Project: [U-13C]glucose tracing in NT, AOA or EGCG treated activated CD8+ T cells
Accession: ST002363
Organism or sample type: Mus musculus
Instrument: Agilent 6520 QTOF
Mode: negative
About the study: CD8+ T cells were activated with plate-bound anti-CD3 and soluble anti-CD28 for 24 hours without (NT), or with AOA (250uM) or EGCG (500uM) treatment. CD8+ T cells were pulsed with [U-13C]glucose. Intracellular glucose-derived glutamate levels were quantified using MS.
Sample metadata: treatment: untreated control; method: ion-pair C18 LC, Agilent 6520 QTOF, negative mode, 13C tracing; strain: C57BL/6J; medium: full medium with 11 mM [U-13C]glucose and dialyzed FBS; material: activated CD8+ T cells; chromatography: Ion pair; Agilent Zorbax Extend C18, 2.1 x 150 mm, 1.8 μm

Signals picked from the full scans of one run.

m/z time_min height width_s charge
69.999 3.65 2.5e3 12 -
295.021 3.65 2.4e3 6 -
307.005 3.65 2.1e3 11 -
477.019 3.65 1.7e3 11 -
220.994 3.65 1.6e3 3 -
237.003 3.65 1.5e3 1 -
357.004 3.66 2.2e3 4 -
481.008 3.66 1.9e3 2 -
433.016 3.66 1.8e3 20 -
483.022 3.66 1.5e3 1 -
509.022 3.66 1.4e3 9 -
311.015 3.66 2.4e3 11 -
303.005 3.66 1.8e3 2 -
114.994 3.66 3.6e3 13 -
501.018 3.66 1.5e3 2 -
231.011 3.66 1.4e3 2 -
360.177 3.66 1.3e3 9 -
433.023 3.66 1.2e3 1 -
377.013 3.67 1.6e3 12 -
305.014 3.67 2.0e3 2 -
483.017 3.67 1.7e3 10 -
397.015 3.67 1.6e3 2 -
525.018 3.67 1.4e3 16 -
565.023 3.67 1.2e3 15 -
185.007 3.68 3.2e3 20 -
301.009 3.68 1.9e3 14 -
287.009 3.68 1.6e3 6 -
236.999 3.68 1.5e3 2 -
296.992 3.68 3.9e3 24 -
279.060 3.68 3.4e3 4 -
595.020 3.68 1.4e3 7 -
507.018 3.68 1.3e3 9 -
441.016 3.69 1.5e3 4 -
501.025 3.69 1.3e3 5 -
223.005 3.69 1.8e3 2 -
319.011 3.69 1.7e3 3 -
487.014 3.69 1.7e3 4 -
274.998 3.69 1.6e3 3 -
581.006 3.69 1.4e3 7 -
391.005 3.70 1.9e3 1 -
